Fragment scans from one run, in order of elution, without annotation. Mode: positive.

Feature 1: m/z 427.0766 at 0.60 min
279.039 100
261.029 37
189.006 26
219.016 18
185.010 11
140.989 10
201.006 9
207.018 9
170.993 8
281.069 6
158.997 6
194.974 5
280.040 5
167.016 5

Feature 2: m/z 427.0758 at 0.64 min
279.040 100
261.034 46
189.005 22
219.018 20
158.996 20
321.050 17
237.027 16
213.004 13
177.007 12
201.013 11
280.040 10
170.991 9
203.021 9
195.021 8

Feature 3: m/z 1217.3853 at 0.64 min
362.096 100
533.154 67
533.656 34
365.106 19
704.218 13
363.100 9
534.156 8
360.153 5
876.295 5
343.120 5
325.112 5
704.736 5
534.661 4
532.891 3

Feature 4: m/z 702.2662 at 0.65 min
362.098 100
163.060 33
353.092 16
145.049 15
365.105 14
325.113 11
272.065 9
281.070 7
363.100 7
263.060 5
127.039 3
343.120 3

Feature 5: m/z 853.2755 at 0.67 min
511.164 100
512.169 26
365.103 12
366.142 9
204.089 9
186.075 9
435.125 6
138.056 5
205.092 5

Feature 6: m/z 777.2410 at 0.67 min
362.099 100
435.125 82
397.044 77
433.023 29
434.025 25
276.996 19
435.026 18
337.021 16
321.048 15
379.029 14
273.069 13
436.655 13
398.049 12
436.017 11

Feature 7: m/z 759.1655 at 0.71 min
483.100 100
321.049 75
603.142 53
435.058 43
417.051 32
279.039 27
261.028 27
393.072 14
484.105 13
419.042 12
365.110 11
437.052 11
436.065 8
322.048 7

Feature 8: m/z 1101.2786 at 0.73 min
603.144 100
759.169 39
365.101 31
723.187 25
435.053 22
483.106 20
417.050 16
604.148 16
761.159 14
760.158 11
366.114 10
438.059 8
643.087 7
455.849 6

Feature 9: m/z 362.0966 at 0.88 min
279.042 100
105.035 89
347.098 89
109.028 60
170.999 60
182.031 56
219.021 52
207.019 51
237.023 50
146.988 48
152.020 40
261.027 39
185.044 39
233.057 38

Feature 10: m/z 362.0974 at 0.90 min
203.050 100
191.036 89
164.080 79
200.048 59
85.030 57
202.984 54
279.041 54
127.039 53
161.022 51
251.033 49
353.084 49
281.066 48
240.920 46
261.023 45

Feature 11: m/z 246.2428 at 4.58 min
246.241 100
228.237 15
88.077 9
131.001 8
106.086 7
172.117 6
209.961 6
105.034 6
190.963 6
209.070 6
154.025 6
102.103 6
190.990 6
183.022 6

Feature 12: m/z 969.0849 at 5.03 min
226.117 100
183.148 44
624.373 39
323.175 35
211.143 23
354.178 23
511.291 21
421.283 17
212.136 17
327.171 17
606.378 16
436.259 16
598.316 15
648.449 15

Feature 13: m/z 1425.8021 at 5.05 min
436.256 100
226.119 89
211.145 37
624.369 31
511.288 31
1190.170 28
183.150 28
323.171 27
598.300 27
327.164 22
356.196 20
1059.633 19
198.126 19
487.268 18

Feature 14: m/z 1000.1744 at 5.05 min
226.117 100
183.147 39
211.145 38
354.179 31
245.129 22
862.479 22
511.292 22
436.254 20
426.243 20
624.373 17
227.119 16
200.142 16
323.172 16
327.161 16

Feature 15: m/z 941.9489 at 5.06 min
226.120 100
211.143 54
183.148 45
354.177 41
323.174 35
198.124 33
697.369 28
624.370 25
110.070 22
227.125 19
753.434 18
626.887 18
327.165 18
414.230 18

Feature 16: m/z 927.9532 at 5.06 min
226.119 100
183.151 45
211.143 36
226.151 33
436.253 30
354.173 29
323.167 28
698.367 25
327.171 24
624.367 24
233.132 22
282.181 19
245.128 18
261.124 18

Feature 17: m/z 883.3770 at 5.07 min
226.119 100
183.151 50
211.145 34
341.181 30
198.122 22
226.155 21
323.168 20
470.238 18
339.202 17
217.137 17
101.069 16
436.252 14
507.222 13
260.109 13

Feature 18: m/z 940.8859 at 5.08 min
226.119 100
183.149 55
211.146 45
323.170 43
624.370 34
354.177 28
309.162 27
226.148 23
324.173 22
205.117 21
327.167 21
146.094 20
753.443 19
436.253 18

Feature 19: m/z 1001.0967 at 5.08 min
226.118 100
183.149 71
211.144 61
507.225 44
354.174 42
511.286 34
323.170 34
198.122 34
598.309 34
470.236 29
327.165 29
227.123 26
436.251 23
640.382 23

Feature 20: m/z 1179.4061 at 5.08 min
226.120 100
341.184 56
211.143 26
511.282 26
436.257 26
598.304 16
339.204 16
533.303 15
624.367 14
440.248 14
183.147 14
905.492 13
437.265 13
342.178 13

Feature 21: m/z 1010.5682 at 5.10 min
226.119 100
183.149 46
211.142 40
323.167 32
198.123 31
341.184 24
511.289 22
598.301 21
436.252 18
440.252 17
339.197 17
946.529 17
408.263 16
327.169 16

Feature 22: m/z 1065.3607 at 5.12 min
226.119 100
183.148 89
211.143 78
436.256 55
640.380 43
323.171 41
946.518 29
86.097 29
217.132 27
169.133 26
1059.612 25
325.183 25
286.142 25
327.168 24

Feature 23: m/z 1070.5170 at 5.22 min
226.119 100
211.144 63
183.148 60
436.254 51
354.179 50
198.124 45
197.128 38
511.282 38
323.174 37
339.202 35
598.304 33
453.247 30
327.175 27
309.158 25

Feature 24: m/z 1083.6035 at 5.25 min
226.121 100
183.148 41
624.367 40
268.125 39
197.129 34
211.142 31
323.175 29
286.140 26
339.205 24
365.200 22
371.225 22
381.208 21
507.227 21
399.228 21

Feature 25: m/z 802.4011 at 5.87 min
337.272 100
220.036 34
338.278 31
268.057 13
556.298 8
337.321 5
438.193 4
111.081 4
286.065 4
502.987 4
339.272 4
437.195 4
620.839 4
86.097 4

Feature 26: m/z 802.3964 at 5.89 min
337.275 100
220.036 43
338.278 20
556.304 11
557.305 7
466.134 7
769.382 5
250.048 5
271.059 5
184.073 5
448.125 5
554.778 4
802.391 4
442.915 4

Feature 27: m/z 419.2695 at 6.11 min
265.133 100
247.122 51
266.138 13
229.112 13
283.142 12
211.103 8
248.123 6
419.267 5

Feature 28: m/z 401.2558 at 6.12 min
265.134 100
247.120 64
229.110 18
283.143 17
211.100 17
266.145 8
212.109 7
249.153 6
247.088 6
219.014 5
355.104 5
205.047 5
244.949 5
248.119 5

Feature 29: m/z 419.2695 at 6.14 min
265.134 100
247.120 44
283.142 12
211.102 10
248.127 8
266.138 8
229.112 6
417.098 5
201.031 3
211.060 3
415.992 3
198.897 3

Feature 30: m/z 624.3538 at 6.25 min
622.029 100
540.008 11
558.019 5
477.991 5
393.973 4
475.994 3
413.976 3

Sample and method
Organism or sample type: Homo sapiens
Instrument: maXis
Sample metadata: clinical group: healthy; material: breast milk; method: positive ESI, C18 RP-UPLC, maXis Impact, 10 uL injection; extract: methanol-water (4:1)
